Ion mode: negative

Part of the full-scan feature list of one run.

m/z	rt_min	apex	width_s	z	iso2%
760.267	5.01	9.1e0	3	-	-
415.192	5.04	2.2e1	3	-	-
469.198	5.05	2.9e1	5	-	-
206.972	5.05	1.7e1	8	-	-
658.062	5.05	1.0e1	2	-	-
579.127	5.05	9.1e0	6	-	-
134.989	5.06	1.3e1	8	-	-
102.950	5.07	2.3e1	7	-	-
428.110	5.07	1.9e1	5	-	-
672.258	5.07	1.4e1	3	-	-
785.301	5.07	9.1e0	5	-	-
390.134	5.10	1.2e1	4	-	-
779.265	5.10	1.0e1	4	-	-
763.284	5.11	2.1e1	3	-	-
183.012	5.11	1.4e1	3	-	-
815.229	5.11	6.1e0	5	-	-
119.050	5.12	5.4e1	4	-	-
163.040	5.12	2.6e1	4	-	-
676.295	5.12	1.6e1	2	-	-
813.327	5.12	1.3e1	3	-	-
103.920	5.12	1.3e1	4	-	-
137.008	5.13	3.6e1	3	-	-
657.111	5.13	3.5e1	4	-	-
613.106	5.13	1.6e1	3	-	-
420.038	5.13	1.1e1	5	-	-
409.186	5.14	5.4e1	4	-	-
610.094	5.14	3.2e1	3	-	-
656.106	5.15	3.8e1	5	-	-
753.198	5.16	1.5e1	6	-	-
183.012	5.16	1.4e1	4	-	-
471.225	5.17	1.7e1	7	-	-
146.935	5.17	1.1e1	5	-	-
450.088	5.19	5.5e1	3	1	-
823.289	5.19	3.1e1	5	-	-
162.986	5.19	1.1e1	4	-	-
134.985	5.19	1.0e1	8	-	-
161.049	5.19	7.4e0	4	-	-
434.047	5.20	1.6e1	3	-	-
117.932	5.20	1.0e1	9	-	-
112.987	5.20	7.1e0	5	-	-
889.338	5.20	6.1e0	5	-	-
533.170	5.21	3.2e1	4	-	-
415.200	5.23	3.0e1	5	-	-
146.943	5.23	1.2e1	4	-	-
995.332	5.24	7.7e0	3	-	-
824.277	5.25	1.5e1	4	-	-
979.326	5.25	1.2e1	3	-	-
662.274	5.26	1.2e1	5	-	-
919.289	5.26	1.1e1	5	-	-
775.239	5.28	4.8e1	4	-	-
753.216	5.28	2.4e1	5	-	-
807.306	5.29	3.3e1	4	-	-
763.287	5.29	2.8e1	4	-	-
504.058	5.29	2.7e1	5	-	-
845.241	5.29	2.2e1	3	-	-
948.175	5.29	3.6e1	4	-	-
979.114	5.29	3.3e1	3	-	-
564.014	5.29	3.0e1	3	-	-
544.030	5.29	1.6e1	3	-	-
290.994	5.29	1.1e1	3	-	-
761.282	5.30	1.1e1	5	-	-
746.301	5.31	3.6e1	3	-	-
115.922	5.31	1.9e1	28	-	-
601.226	5.32	2.6e1	4	-	-
798.262	5.34	2.2e1	5	-	-
660.234	5.34	9.1e0	2	-	-
420.050	5.34	1.7e1	6	-	-
579.077	5.34	8.1e0	4	-	-
118.993	5.34	8.1e0	4	-	-
922.288	5.35	8.1e0	5	-	-
1003.352	5.35	7.1e0	3	-	-
757.225	5.36	5.7e1	4	-	-
178.978	5.36	1.1e1	8	-	-
777.317	5.37	5.0e1	6	1	-
870.298	5.37	2.3e1	3	-	-
730.050	5.37	1.5e1	4	-	-
558.209	5.38	2.3e1	5	-	-
190.930	5.38	9.6e0	3	-	-
183.014	5.40	1.4e1	7	-	-
758.233	5.40	1.9e1	5	-	-
428.108	5.40	1.0e1	5	-	-
174.880	5.40	5.4e0	7	-	-
222.051	5.40	5.1e0	4	-	-
137.010	5.41	5.2e1	49	-	-
179.107	5.41	2.1e1	4	-	-
704.247	5.42	2.0e1	5	-	-
133.012	5.42	1.4e1	4	-	-
469.197	5.43	3.6e1	4	-	-
419.094	5.43	2.5e1	3	-	-
737.090	5.44	5.6e1	4	-	-
223.065	5.44	4.7e1	5	-	-
613.135	5.44	3.4e1	3	-	-
717.088	5.44	2.6e1	4	-	-
593.451	5.44	1.3e1	3	-	-
590.163	5.44	1.2e1	4	-	-
811.320	5.44	7.1e0	3	-	-
367.106	5.45	3.7e1	3	-	-
537.315	5.45	9.1e0	7	-	-
753.220	5.45	9.1e0	4	-	-
579.325	5.45	6.1e0	4	-	-
183.007	5.45	1.5e1	3	-	-
808.019	5.46	2.0e1	3	-	-
161.046	5.46	1.0e1	4	-	-
682.364	5.46	1.0e1	4	-	-
919.332	5.46	5.1e0	4	-	-
681.374	5.48	2.9e1	3	-	-
134.988	5.48	1.4e1	2	-	-
760.239	5.48	1.0e1	8	-	-
429.802	5.48	4.1e0	5	-	-
588.237	5.49	5.1e0	4	-	-
475.239	5.49	4.1e0	6	-	-
678.147	5.50	1.9e1	3	-	-
479.101	5.50	1.3e1	4	-	-
125.094	5.52	1.6e1	3	-	-
672.242	5.52	8.7e0	4	-	-
103.920	5.53	1.3e1	10	-	-
823.308	5.53	1.1e1	3	-	-
535.306	5.54	3.6e1	4	-	-
162.984	5.54	1.3e1	8	-	-
579.333	5.55	1.3e1	6	-	-
144.925	5.55	7.5e0	8	-	-
112.985	5.56	1.5e1	5	-	-
1059.205	5.56	3.0e0	3	-	-
757.225	5.56	5.0e1	5	-	-
206.975	5.56	2.3e1	4	-	-
725.363	5.56	7.1e0	3	-	-
675.225	5.56	7.1e0	5	-	-
851.257	5.56	7.1e0	5	-	-
855.304	5.56	6.1e0	4	-	-
122.059	5.57	6.1e0	4	-	-
733.326	5.57	4.1e0	5	-	-
103.925	5.58	1.2e1	9	-	-
757.237	5.60	4.4e1	3	-	-
206.971	5.60	2.7e1	7	-	-
134.989	5.60	1.4e1	10	-	-
114.936	5.60	1.0e1	5	-	-
174.880	5.61	1.1e1	4	-	-
903.210	5.61	5.1e0	3	-	-
462.106	5.62	1.6e1	7	-	-
554.094	5.62	1.3e1	5	-	-
774.129	5.62	8.1e0	4	-	-
645.234	5.62	6.1e0	7	-	-
171.926	5.62	3.0e0	4	-	-
869.373	5.62	7.1e0	4	-	-
306.082	5.63	5.1e0	4	-	-
146.934	5.64	1.3e1	5	-	-
577.312	5.64	1.2e1	4	-	-
133.014	5.64	9.1e0	5	-	-
514.113	5.65	4.5e0	6	-	-
801.282	5.66	7.1e0	4	-	-
833.276	5.66	6.1e0	5	-	-
533.167	5.66	3.0e0	4	-	-
387.160	5.67	2.7e1	5	-	-
1183.321	5.67	3.0e0	4	-	-
387.169	5.67	3.2e1	5	-	-
206.974	5.67	1.8e1	5	-	-
145.931	5.67	1.4e1	4	-	-
225.113	5.68	4.7e1	4	-	-
101.936	5.68	7.4e0	4	-	-
678.213	5.68	5.7e0	5	-	-
210.950	5.68	3.6e0	5	-	-
357.132	5.68	3.0e0	4	-	-
181.120	5.69	1.9e1	5	-	-
262.859	5.69	9.1e0	4	-	-
571.260	5.69	4.1e0	5	-	-
777.283	5.70	1.2e1	5	-	-
575.134	5.72	2.4e1	6	-	-
352.861	5.72	9.1e0	2	-	-
112.988	5.72	1.9e1	5	-	-
174.876	5.72	9.1e0	6	-	-
821.315	5.72	6.1e0	4	-	-
492.103	5.73	3.5e1	6	-	-
178.978	5.73	1.2e1	7	-	-
117.928	5.74	1.3e1	5	-	-
133.014	5.75	7.1e0	6	-	-
787.244	5.76	1.7e1	3	-	-
855.321	5.76	1.1e1	6	-	-
737.080	5.77	4.9e1	6	-	-
223.063	5.77	4.6e1	5	-	-
367.100	5.77	4.4e1	3	-	-
658.129	5.77	1.2e1	4	-	-
839.282	5.78	5.5e1	4	-	-
779.289	5.78	4.2e1	3	-	-
746.295	5.78	3.2e1	4	-	-
115.923	5.78	2.5e1	13	-	-
892.193	5.78	1.0e1	4	-	-
809.023	5.78	1.0e1	4	-	-
623.160	5.78	8.2e0	2	-	-
839.294	5.78	5.1e1	6	-	-
862.227	5.78	1.8e1	4	-	-
462.095	5.78	1.8e1	5	-	-
206.972	5.78	1.7e1	6	-	-
867.280	5.79	8.1e0	4	-	-
823.296	5.80	3.3e1	5	-	-
841.290	5.80	1.1e1	4	-	-
890.352	5.80	3.4e0	5	-	-
860.217	5.81	3.7e1	4	1	-
600.223	5.81	1.3e1	4	-	-
723.369	5.82	9.1e0	3	-	-
262.865	5.82	8.1e0	3	-	-
